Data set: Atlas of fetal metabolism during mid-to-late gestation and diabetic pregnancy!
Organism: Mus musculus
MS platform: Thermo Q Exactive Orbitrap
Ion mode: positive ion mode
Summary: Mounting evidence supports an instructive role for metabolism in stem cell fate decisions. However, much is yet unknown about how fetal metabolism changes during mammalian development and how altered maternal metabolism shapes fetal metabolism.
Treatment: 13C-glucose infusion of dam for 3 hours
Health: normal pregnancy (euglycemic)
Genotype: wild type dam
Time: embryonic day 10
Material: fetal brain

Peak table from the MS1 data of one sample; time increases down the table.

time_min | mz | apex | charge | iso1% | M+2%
11.67 | 523.9972 | 5.1e4 | 1 | 25 | 17
11.67 | 122.0064 | 3.3e4 | - | - | -
11.67 | 223.9541 | 2.4e4 | - | - | -
11.67 | 261.1205 | 2.1e4 | - | - | -
11.67 | 120.9724 | 1.8e4 | - | - | -
11.67 | 160.1078 | 1.6e4 | - | - | -
11.67 | 563.9766 | 1.5e4 | 1 | 35 | -
11.67 | 144.9273 | 1.2e4 | - | - | -
11.67 | 197.0084 | 1.2e4 | - | - | -
11.67 | 562.9927 | 9.3e3 | - | - | -
11.67 | 202.9214 | 8.7e3 | - | - | -
11.67 | 180.9038 | 7.9e3 | - | - | -
11.67 | 183.9746 | 7.0e3 | - | - | -
11.67 | 312.9997 | 6.6e3 | - | - | -
11.67 | 239.9638 | 5.9e3 | - | - | -
11.67 | 290.0340 | 5.6e3 | - | - | -
11.73 | 128.9536 | 2.3e4 | - | - | -
11.73 | 186.9439 | 1.2e4 | - | - | -
11.73 | 203.9556 | 1.0e4 | - | - | -
11.73 | 586.9932 | 7.6e3 | - | - | -
11.73 | 428.2746 | 7.6e3 | - | - | -
11.73 | 527.0064 | 7.5e3 | - | - | -
11.73 | 168.9459 | 6.8e3 | - | - | -
11.73 | 104.0594 | 6.2e3 | - | - | -
11.73 | 354.0229 | 5.9e3 | - | - | -
11.78 | 212.1324 | 2.8e4 | - | - | -
11.78 | 487.2125 | 2.4e4 | - | - | -
11.78 | 162.9289 | 1.0e4 | - | - | -
11.78 | 256.0586 | 1.0e4 | - | - | -
11.78 | 291.0681 | 9.2e3 | - | - | -
11.78 | 285.1995 | 7.2e3 | - | - | -
11.78 | 261.1913 | 6.5e3 | - | - | -
11.78 | 179.0277 | 6.5e3 | - | - | -
11.78 | 277.0944 | 5.7e3 | - | - | -
11.84 | 325.1599 | 7.0e4 | 1 | 12 | -
11.84 | 147.0639 | 4.5e4 | - | - | -
11.84 | 347.1416 | 1.4e4 | - | - | -
11.90 | 257.1528 | 1.9e5 | 1 | 9 | 4
11.90 | 251.1597 | 8.2e4 | 1 | 27 | 15
11.90 | 137.0709 | 6.0e4 | - | - | -
11.90 | 84.0810 | 4.4e4 | - | - | -
11.90 | 257.1796 | 3.0e4 | - | - | -
11.90 | 209.0689 | 1.1e4 | - | - | -
11.90 | 260.1714 | 9.1e3 | - | - | -
11.90 | 206.1390 | 7.4e3 | - | - | -
11.96 | 267.0586 | 4.9e4 | - | - | -
11.96 | 204.1341 | 2.3e4 | - | - | -
11.96 | 231.0689 | 2.2e4 | - | - | -
11.96 | 249.0669 | 2.1e4 | - | - | -
11.96 | 289.0406 | 2.1e4 | - | - | -
11.96 | 399.1438 | 1.6e4 | - | - | -
11.96 | 311.0348 | 1.4e4 | - | - | -
11.96 | 211.0721 | 1.1e4 | - | - | -
11.96 | 229.1541 | 1.1e4 | - | - | -
11.96 | 387.0297 | 1.0e4 | - | - | -
11.96 | 113.1076 | 9.8e3 | - | - | -
11.96 | 169.0861 | 9.3e3 | - | - | -
11.96 | 282.2211 | 9.1e3 | - | - | -
11.96 | 128.1071 | 8.8e3 | - | - | -
11.96 | 206.1023 | 8.2e3 | - | - | -
11.96 | 188.9576 | 7.8e3 | - | - | -
11.96 | 269.0561 | 7.3e3 | - | - | -
11.96 | 392.2867 | 6.2e3 | - | - | -
12.02 | 147.1059 | 1.8e5 | - | - | -
12.02 | 146.1651 | 1.0e5 | 1 | 9 | 19
12.02 | 250.0505 | 6.7e4 | - | - | -
12.02 | 147.0995 | 6.4e4 | - | - | -
12.02 | 213.0943 | 6.0e4 | - | - | -
12.02 | 317.2177 | 4.3e4 | - | - | -
12.02 | 212.0528 | 3.4e4 | - | - | -
12.02 | 212.1148 | 3.3e4 | - | - | -
12.02 | 417.2449 | 3.3e4 | - | - | -
12.02 | 212.0782 | 2.2e4 | - | - | -
12.02 | 429.1417 | 2.1e4 | - | - | -
12.02 | 435.1457 | 2.0e4 | - | - | -
12.02 | 125.0379 | 2.0e4 | - | - | -
12.02 | 255.0972 | 1.8e4 | - | - | -
12.02 | 377.1614 | 1.6e4 | - | - | -
12.02 | 283.0361 | 1.4e4 | - | - | -
12.02 | 253.1325 | 1.3e4 | - | - | -
12.02 | 478.1592 | 1.3e4 | - | - | -
12.02 | 225.0519 | 1.2e4 | - | - | -
12.02 | 169.1524 | 1.2e4 | - | - | -
12.02 | 583.2390 | 1.2e4 | - | - | -
12.02 | 367.0303 | 1.1e4 | - | - | -
12.02 | 111.0919 | 1.1e4 | - | - | -
12.02 | 432.2556 | 9.4e3 | - | - | -
12.02 | 305.0267 | 9.1e3 | - | - | -
12.02 | 330.2018 | 9.0e3 | - | - | -
12.02 | 166.0496 | 6.9e3 | - | - | -
12.07 | 315.1997 | 2.1e5 | 1 | 13 | -
12.07 | 185.0685 | 1.1e5 | - | - | -
12.07 | 337.1816 | 9.6e4 | 1 | 15 | -
12.07 | 129.1023 | 9.2e4 | - | - | -
12.07 | 267.0711 | 8.3e4 | - | - | -
12.07 | 210.1085 | 7.9e4 | - | - | -
12.07 | 413.1636 | 6.6e4 | 1 | 20 | -
12.07 | 289.0530 | 5.9e4 | - | - | -
12.07 | 226.0859 | 5.1e4 | - | - | -
12.07 | 477.2699 | 3.7e4 | - | - | -
12.07 | 340.1894 | 3.7e4 | - | - | -
12.07 | 435.1585 | 3.5e4 | - | - | -
12.07 | 212.0741 | 3.2e4 | - | - | -
12.07 | 581.2505 | 3.0e4 | - | - | -
12.07 | 207.0506 | 2.8e4 | - | - | -
12.07 | 150.1203 | 2.7e4 | - | - | -
12.07 | 559.2685 | 2.6e4 | - | - | -
12.07 | 413.1766 | 2.4e4 | - | - | -
12.07 | 207.0917 | 2.4e4 | - | - | -
12.07 | 216.6315 | 2.1e4 | - | - | -
12.07 | 112.0759 | 1.9e4 | - | - | -
12.07 | 511.1537 | 1.7e4 | - | - | -
12.07 | 475.1687 | 1.6e4 | - | - | -
12.07 | 225.0898 | 1.3e4 | - | - | -
12.07 | 212.0688 | 1.3e4 | - | - | -
12.07 | 325.1428 | 1.2e4 | - | - | -
12.07 | 101.1077 | 9.7e3 | - | - | -
12.07 | 434.3335 | 8.9e3 | - | - | -
12.07 | 399.1560 | 7.9e3 | - | - | -
12.07 | 144.1382 | 7.7e3 | - | - | -
12.07 | 154.0862 | 7.0e3 | - | - | -
12.13 | 191.0765 | 2.6e5 | 1 | 6 | -
12.13 | 148.1098 | 2.5e5 | 1 | 5 | -
12.13 | 147.1069 | 1.9e5 | - | - | -
12.13 | 191.1024 | 1.7e5 | 1 | 9 | -
12.13 | 315.1872 | 1.4e5 | 1 | 19 | 13
12.13 | 147.1175 | 1.3e5 | - | - | -
12.13 | 212.1042 | 7.3e4 | - | - | -
12.13 | 461.2924 | 6.4e4 | - | - | -
12.13 | 174.1236 | 6.1e4 | - | - | -
12.13 | 331.1645 | 5.9e4 | 1 | 12 | -
12.13 | 147.0967 | 5.9e4 | - | - | -
12.13 | 337.1691 | 5.5e4 | 1 | 26 | -
12.13 | 147.1273 | 4.6e4 | - | - | -
12.13 | 359.1635 | 4.5e4 | - | - | -
12.13 | 147.1225 | 4.1e4 | - | - | -
12.13 | 212.0811 | 3.5e4 | - | - | -
12.13 | 483.2744 | 3.5e4 | 1 | 30 | -
12.13 | 345.0483 | 2.5e4 | - | - | -
12.13 | 353.1465 | 2.5e4 | - | - | -
12.13 | 423.1821 | 2.3e4 | - | - | -
12.13 | 143.0814 | 2.1e4 | - | - | -
12.13 | 457.1407 | 2.0e4 | - | - | -
12.13 | 285.0688 | 1.9e4 | - | - | -
12.13 | 169.1334 | 1.9e4 | - | - | -
12.13 | 499.2524 | 1.8e4 | - | - | -
12.13 | 173.1092 | 1.7e4 | - | - | -
12.13 | 130.1026 | 1.7e4 | - | - | -
12.13 | 324.0626 | 1.7e4 | - | - | -
12.13 | 452.3208 | 1.6e4 | - | - | -
12.13 | 380.1815 | 1.3e4 | - | - | -
12.13 | 402.1635 | 1.3e4 | - | - | -
12.13 | 73.0652 | 1.1e4 | - | - | -
12.13 | 186.1236 | 1.1e4 | - | - | -
12.13 | 169.1186 | 1.1e4 | - | - | -
12.13 | 131.0824 | 1.0e4 | - | - | -
12.13 | 194.0798 | 1.0e4 | - | - | -
12.13 | 264.1588 | 9.1e3 | - | - | -
12.13 | 200.1280 | 9.1e3 | - | - | -
12.13 | 139.1116 | 8.8e3 | - | - | -
12.13 | 142.1226 | 8.3e3 | - | - | -
12.13 | 113.0599 | 8.1e3 | - | - | -
12.18 | 147.0919 | 2.2e5 | - | - | -
12.18 | 212.0115 | 1.0e5 | - | - | -
12.18 | 212.1284 | 9.2e4 | 1 | 8 | -
12.18 | 251.1347 | 8.8e4 | 1 | 15 | -
12.18 | 147.1040 | 8.2e4 | - | - | -
12.18 | 147.1362 | 7.3e4 | - | - | -
12.18 | 267.1124 | 6.5e4 | - | - | -
12.18 | 369.0556 | 1.7e4 | - | - | -
12.18 | 505.2556 | 1.6e4 | - | - | -
12.18 | 74.0237 | 1.2e4 | - | - | -
12.18 | 169.0362 | 1.2e4 | - | - | -
12.18 | 603.2324 | 1.1e4 | - | - | -
12.18 | 300.2011 | 1.1e4 | - | - | -
12.18 | 118.0524 | 9.7e3 | - | - | -
12.18 | 115.1232 | 7.9e3 | - | - | -
12.18 | 511.1383 | 7.9e3 | - | - | -
12.18 | 184.1332 | 7.8e3 | - | - | -
12.24 | 209.0746 | 6.7e4 | - | - | -
12.24 | 266.0784 | 2.4e4 | - | - | -
12.24 | 363.0458 | 2.1e4 | - | - | -
12.24 | 243.1370 | 1.9e4 | - | - | -
12.24 | 147.0805 | 1.6e4 | - | - | -
12.24 | 365.0351 | 1.2e4 | - | - | -
12.24 | 150.0760 | 1.1e4 | - | - | -
12.24 | 320.2176 | 1.0e4 | - | - | -
12.24 | 138.0550 | 9.9e3 | - | - | -
12.24 | 380.1699 | 9.7e3 | - | - | -
12.24 | 189.0813 | 7.9e3 | - | - | -
12.29 | 212.0589 | 7.3e4 | - | - | -
12.29 | 212.1091 | 2.7e4 | - | - | -
12.29 | 151.1116 | 1.5e4 | - | - | -
12.29 | 128.0707 | 1.3e4 | - | - | -
12.29 | 385.2434 | 1.2e4 | - | - | -
12.29 | 251.0542 | 9.1e3 | - | - | -
12.29 | 226.1073 | 7.1e3 | - | - | -
12.35 | 490.1651 | 6.5e4 | - | - | -
12.35 | 506.1280 | 2.3e4 | - | - | -
12.35 | 512.1469 | 1.8e4 | - | - | -
12.35 | 316.1613 | 1.3e4 | - | - | -
12.35 | 235.1687 | 1.1e4 | - | - | -
12.35 | 138.0661 | 8.2e3 | - | - | -
12.35 | 151.0865 | 7.2e3 | - | - | -
12.35 | 183.0977 | 7.0e3 | - | - | -
12.35 | 306.1807 | 6.6e3 | - | - | -
12.35 | 118.1003 | 6.1e3 | - | - | -
12.35 | 161.0959 | 5.9e3 | - | - | -
12.40 | 304.0657 | 9.0e4 | - | - | -
12.40 | 212.0148 | 9.0e4 | - | - | -
12.40 | 665.1279 | 8.7e4 | - | - | -
12.40 | 555.1463 | 6.9e4 | 1 | 30 | -
12.40 | 366.0400 | 6.5e4 | - | - | -
12.40 | 360.0320 | 6.2e4 | - | - | -
12.40 | 339.1027 | 4.5e4 | - | - | -
12.40 | 367.1340 | 4.0e4 | - | - | -
12.40 | 660.1720 | 3.9e4 | - | - | -
12.40 | 425.1392 | 2.9e4 | - | - | -
12.40 | 490.1499 | 2.9e4 | - | - | -
12.40 | 276.0719 | 2.4e4 | - | - | -
12.40 | 194.0448 | 1.7e4 | - | - | -
12.40 | 442.0219 | 1.7e4 | - | - | -
12.40 | 286.0553 | 1.6e4 | - | - | -
12.40 | 326.0894 | 1.5e4 | - | - | -
12.40 | 533.1634 | 1.5e4 | - | - | -
12.40 | 130.0499 | 1.4e4 | - | - | -
12.40 | 213.1594 | 1.4e4 | - | - | -
12.40 | 423.0313 | 1.2e4 | - | - | -
12.40 | 382.1998 | 1.2e4 | - | - | -
12.40 | 157.0858 | 8.6e3 | - | - | -
12.40 | 136.0756 | 8.5e3 | - | - | -
12.45 | 175.1809 | 2.4e5 | 1 | 10 | -
12.45 | 212.1779 | 9.4e4 | - | - | -
12.45 | 385.0720 | 5.2e4 | 1 | 24 | -
12.45 | 401.0493 | 3.3e4 | - | - | -
12.45 | 407.0536 | 3.1e4 | - | - | -
12.45 | 212.1168 | 2.4e4 | - | - | -
12.45 | 611.1424 | 2.2e4 | - | - | -
12.45 | 212.1371 | 1.5e4 | - | - | -
12.45 | 464.0032 | 1.2e4 | - | - | -
12.45 | 388.0216 | 1.2e4 | - | - | -
12.45 | 382.0137 | 1.1e4 | - | - | -
12.45 | 244.1173 | 9.7e3 | - | - | -
12.45 | 196.1177 | 9.5e3 | - | - | -
12.45 | 380.1907 | 8.2e3 | - | - | -
12.45 | 140.0211 | 7.2e3 | - | - | -
12.45 | 353.2062 | 7.1e3 | - | - | -
12.51 | 175.1033 | 6.8e4 | - | - | -
12.51 | 518.1697 | 2.2e4 | - | - | -
12.51 | 199.1691 | 1.4e4 | - | - | -
12.51 | 175.1593 | 1.3e4 | - | - | -
12.51 | 464.0171 | 1.2e4 | - | - | -
12.51 | 164.1282 | 8.7e3 | - | - | -
12.51 | 118.1204 | 7.7e3 | - | - | -
12.51 | 206.1389 | 7.3e3 | - | - | -
12.51 | 112.0508 | 5.7e3 | - | - | -
12.56 | 175.1788 | 2.8e5 | 1 | 8 | -
12.56 | 386.2060 | 2.4e5 | 1 | 14 | -
12.56 | 175.1106 | 2.1e5 | - | - | -
12.56 | 158.0923 | 1.7e5 | - | - | -
12.56 | 175.1444 | 1.6e5 | 1 | 8 | -
12.56 | 175.1081 | 9.4e4 | - | - | -
12.56 | 175.0866 | 7.0e4 | - | - | -
12.56 | 175.1350 | 5.6e4 | - | - | -
12.56 | 70.0651 | 5.3e4 | - | - | -
12.56 | 175.1053 | 4.9e4 | - | - | -
12.56 | 165.0674 | 2.5e4 | - | - | -
12.56 | 117.0701 | 2.0e4 | - | - | -
12.56 | 224.1855 | 1.9e4 | - | - | -
12.56 | 180.1591 | 1.8e4 | - | - | -
12.56 | 496.1871 | 1.4e4 | - | - | -
12.56 | 180.1016 | 1.1e4 | - | - | -
12.56 | 295.1183 | 1.1e4 | - | - | -
12.56 | 167.1469 | 1.1e4 | - | - | -
12.56 | 354.2844 | 9.3e3 | - | - | -
12.56 | 185.1169 | 8.8e3 | - | - | -
12.56 | 172.1695 | 8.0e3 | - | - | -
12.56 | 198.1233 | 7.1e3 | - | - | -
12.56 | 342.1693 | 6.8e3 | - | - | -
12.56 | 536.1636 | 6.2e3 | - | - | -
12.56 | 117.0912 | 6.1e3 | - | - | -
12.62 | 123.0404 | 1.4e5 | 1 | 13 | -
12.62 | 219.0825 | 7.8e4 | - | - | -
12.62 | 219.1084 | 6.0e4 | - | - | -
12.62 | 97.9917 | 4.4e4 | - | - | -
12.62 | 178.1287 | 4.3e4 | - | - | -
12.62 | 349.2298 | 4.2e4 | - | - | -
12.62 | 130.0975 | 2.7e4 | - | - | -
12.62 | 213.0744 | 2.3e4 | - | - | -
12.62 | 371.2118 | 2.2e4 | - | - | -
12.62 | 193.1334 | 1.9e4 | - | - | -
12.62 | 178.0354 | 1.4e4 | - | - | -
12.62 | 87.0789 | 1.3e4 | - | - | -
12.62 | 277.0727 | 1.2e4 | - | - | -
12.62 | 295.0647 | 1.1e4 | - | - | -
12.62 | 179.1317 | 9.9e3 | - | - | -
12.62 | 462.1453 | 8.5e3 | - | - | -
12.62 | 178.9860 | 8.4e3 | - | - | -
12.62 | 246.2425 | 6.6e3 | - | - | -
12.67 | 175.1117 | 2.3e5 | - | - | -
12.67 | 175.1415 | 1.4e5 | - | - | -
12.67 | 175.0948 | 1.3e5 | 1 | 9 | -
12.67 | 175.1494 | 9.3e4 | - | - | -
12.67 | 238.1144 | 8.6e4 | - | - | -
12.67 | 175.1306 | 5.2e4 | - | - | -
12.67 | 295.0772 | 4.9e4 | - | - | -
12.67 | 237.0806 | 3.7e4 | - | - | -
12.67 | 212.1252 | 3.7e4 | - | - | -
12.67 | 254.0919 | 3.6e4 | - | - | -
12.67 | 253.0959 | 2.1e4 | - | - | -
12.67 | 317.0588 | 1.8e4 | - | - | -
12.67 | 223.0960 | 1.6e4 | - | - | -
12.67 | 157.1083 | 1.6e4 | - | - | -
12.67 | 157.1222 | 1.3e4 | - | - | -
12.67 | 165.0703 | 1.3e4 | - | - | -
12.67 | 235.0562 | 1.2e4 | - | - | -
12.67 | 259.0748 | 1.1e4 | - | - | -
12.67 | 187.0962 | 1.1e4 | - | - | -
12.67 | 180.0864 | 1.0e4 | - | - | -
12.67 | 200.1835 | 9.6e3 | - | - | -
12.67 | 174.1488 | 8.1e3 | - | - | -
12.67 | 161.0920 | 7.7e3 | - | - | -
12.67 | 242.1574 | 7.3e3 | - | - | -
12.67 | 156.9804 | 6.8e3 | - | - | -
12.67 | 128.1070 | 6.8e3 | - | - | -
12.73 | 179.0903 | 1.5e4 | - | - | -
12.73 | 317.0466 | 1.2e4 | - | - | -
12.73 | 240.1121 | 1.2e4 | - | - | -
12.73 | 159.0958 | 1.1e4 | - | - | -
12.73 | 195.0648 | 1.1e4 | - | - | -
12.73 | 262.9066 | 8.1e3 | - | - | -
12.73 | 330.2016 | 7.6e3 | - | - | -
12.73 | 279.0928 | 6.7e3 | - | - | -
12.79 | 180.0442 | 4.6e4 | - | - | -
12.79 | 175.1380 | 2.9e4 | - | - | -
12.79 | 391.9598 | 1.3e4 | - | - | -
12.79 | 175.0817 | 1.2e4 | - | - | -
12.79 | 176.9614 | 1.1e4 | - | - | -
12.79 | 82.0143 | 1.0e4 | - | - | -
12.79 | 300.9832 | 9.5e3 | - | - | -
12.79 | 100.0397 | 6.7e3 | - | - | -
12.79 | 188.9575 | 6.2e3 | - | - | -
12.84 | 164.0667 | 2.3e5 | - | - | -
12.84 | 139.0178 | 1.4e5 | - | - | -
12.84 | 175.1280 | 1.2e5 | - | - | -
12.84 | 175.1410 | 3.2e4 | - | - | -
12.84 | 217.1794 | 9.7e3 | - | - | -
12.84 | 240.9246 | 8.9e3 | - | - | -
12.84 | 123.0072 | 8.4e3 | - | - | -
12.84 | 137.9802 | 7.6e3 | - | - | -
12.84 | 99.0557 | 6.7e3 | - | - | -
12.84 | 153.0908 | 6.3e3 | - | - | -
12.84 | 320.9270 | 6.0e3 | - | - | -
12.84 | 213.0652 | 5.6e3 | - | - | -
12.90 | 203.0064 | 6.6e4 | 1 | 11 | -
12.90 | 166.0643 | 3.5e4 | - | - | -
12.90 | 218.9839 | 2.8e4 | - | - | -
12.90 | 201.9726 | 2.4e4 | - | - | -
12.90 | 260.0102 | 1.1e4 | - | - | -
12.90 | 118.1002 | 7.9e3 | - | - | -
12.90 | 193.0016 | 7.2e3 | - | - | -
12.90 | 166.9748 | 5.7e3 | - | - | -
12.90 | 201.1234 | 5.4e3 | - | - | -
12.96 | 215.0159 | 7.7e3 | - | - | -
12.96 | 189.1411 | 7.0e3 | - | - | -
13.02 | 212.0625 | 5.4e4 | - | - | -
13.02 | 144.1130 | 2.0e4 | - | - | -
13.02 | 189.1073 | 1.9e4 | - | - | -
13.02 | 189.2020 | 1.6e4 | - | - | -
13.02 | 221.0167 | 1.3e4 | - | - | -
13.02 | 313.9828 | 9.9e3 | - | - | -
13.02 | 400.2224 | 7.7e3 | - | - | -
13.02 | 309.0938 | 7.1e3 | - | - | -
13.02 | 206.1023 | 7.1e3 | - | - | -
13.02 | 118.0728 | 6.5e3 | - | - | -
13.02 | 232.1176 | 6.0e3 | - | - | -
13.02 | 154.0861 | 5.6e3 | - | - | -
13.02 | 183.0978 | 5.5e3 | - | - | -
13.02 | 288.2525 | 5.5e3 | - | - | -
13.02 | 153.1273 | 5.5e3 | - | - | -
13.02 | 113.0599 | 5.1e3 | - | - | -
13.07 | 190.1316 | 3.0e4 | - | - | -
13.07 | 217.9498 | 2.3e4 | - | - | -
13.07 | 275.0905 | 2.3e4 | - | - | -
13.07 | 211.1166 | 2.0e4 | - | - | -
13.07 | 400.8865 | 9.0e3 | - | - | -
13.07 | 212.0692 | 8.6e3 | - | - | -
13.07 | 252.1300 | 7.3e3 | - | - | -
13.07 | 318.9381 | 6.8e3 | - | - | -
13.07 | 103.0870 | 5.7e3 | - | - | -
13.07 | 171.1203 | 5.2e3 | - | - | -
13.07 | 297.0562 | 5.1e3 | - | - | -
13.07 | 331.0015 | 5.0e3 | - | - | -
13.13 | 242.9990 | 2.1e4 | - | - | -
13.13 | 220.9249 | 1.8e4 | - | - | -
13.13 | 189.2049 | 1.5e4 | - | - | -
13.13 | 189.1255 | 1.4e4 | - | - | -
13.13 | 244.0331 | 1.2e4 | - | - | -
13.13 | 189.1483 | 1.1e4 | - | - | -
13.13 | 158.9218 | 1.0e4 | - | - | -
